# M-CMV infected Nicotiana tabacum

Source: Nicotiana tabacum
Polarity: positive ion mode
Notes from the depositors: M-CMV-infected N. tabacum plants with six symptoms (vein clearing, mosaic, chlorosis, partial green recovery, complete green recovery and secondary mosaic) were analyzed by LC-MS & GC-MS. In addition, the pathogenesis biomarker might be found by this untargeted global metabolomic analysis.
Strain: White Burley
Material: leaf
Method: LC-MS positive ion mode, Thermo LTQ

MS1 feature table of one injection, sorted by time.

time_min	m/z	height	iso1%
5.95	685.6	5.3e4	54
5.95	879.6	4.9e4	-
5.95	227.0	3.5e4	-
5.95	904.9	2.3e4	-
5.95	877.8	2.0e4	-
5.95	192.3	1.9e4	-
5.95	883.7	1.6e4	-
5.95	891.9	1.4e4	-
5.95	684.3	1.4e4	-
5.95	645.8	1.3e4	-
5.95	949.5	1.2e4	-
5.95	928.2	1.2e4	91
5.95	860.9	1.2e4	-
5.96	911.7	1.6e4	-
5.96	623.6	1.5e4	-
5.96	833.5	1.3e4	-
5.96	899.8	1.2e4	-
5.96	679.6	4.7e4	-
5.96	808.7	4.2e4	-
5.96	813.7	2.3e4	-
5.96	548.5	1.4e4	47
5.96	716.0	1.3e4	-
5.96	930.1	1.2e4	-
5.96	381.5	1.2e4	-
5.97	865.3	6.1e4	-
5.97	284.5	5.9e4	15
5.97	934.4	4.7e4	64
5.97	933.0	2.2e4	-
5.97	376.2	1.3e4	-
5.97	601.5	1.3e4	-
5.97	767.8	1.2e4	-
5.99	956.4	5.0e4	72
5.99	407.6	2.8e4	-
5.99	773.6	1.6e4	-
6.00	774.6	5.3e4	-
6.00	413.5	3.9e4	26
6.00	936.4	1.8e4	-
6.01	775.0	5.8e4	-
6.01	774.0	2.5e4	-
6.01	371.2	1.3e4	-
6.03	713.8	5.5e4	-
6.03	934.0	3.5e4	-
6.03	658.5	3.0e4	-
6.03	659.5	2.7e4	-
6.03	941.8	1.8e4	-
6.03	449.1	1.4e4	-
6.03	235.0	1.4e4	-
6.03	548.4	1.3e4	-
6.04	805.0	3.5e4	33
6.04	271.3	1.6e4	-
6.04	705.8	1.6e4	-
6.04	200.0	1.5e4	-
6.04	977.1	1.5e4	-
6.04	937.3	1.4e4	-
6.05	295.4	2.2e4	-
6.05	657.8	2.0e4	-
6.06	607.6	4.8e4	44
6.06	648.4	4.3e4	45
6.06	885.7	4.3e4	-
6.06	790.3	3.7e4	-
6.06	849.7	3.5e4	-
6.06	882.2	3.1e4	-
6.06	900.8	3.1e4	-
6.06	875.8	3.1e4	-
6.06	769.8	2.9e4	-
6.06	668.4	2.7e4	53
6.06	820.6	2.6e4	-
6.06	848.7	2.3e4	-
6.06	824.7	2.3e4	-
6.06	195.0	2.1e4	-
6.06	683.7	1.9e4	-
6.06	887.8	1.8e4	-
6.06	90.1	1.6e4	-
6.06	883.7	1.5e4	-
6.06	116.0	1.5e4	-
6.06	889.7	1.4e4	86
6.06	232.1	1.3e4	-
6.06	229.7	1.3e4	-
6.06	444.3	1.3e4	-
6.06	911.7	1.3e4	-
6.06	414.6	1.3e4	-
6.06	686.1	1.3e4	-
6.06	656.2	1.3e4	-
6.06	948.6	1.2e4	-
6.07	862.8	3.5e4	49
6.07	852.8	3.1e4	-
6.07	105.4	2.8e4	-
6.07	667.6	2.6e4	-
6.07	907.3	2.5e4	-
6.07	976.6	2.2e4	-
6.07	925.0	2.1e4	-
6.07	104.1	1.9e4	-
6.07	927.9	1.8e4	-
6.07	978.6	1.6e4	-
6.07	892.0	1.6e4	-
6.07	931.7	1.6e4	-
6.07	369.4	1.6e4	-
6.07	884.7	1.5e4	-
6.07	287.1	1.3e4	-
6.07	970.4	1.2e4	91
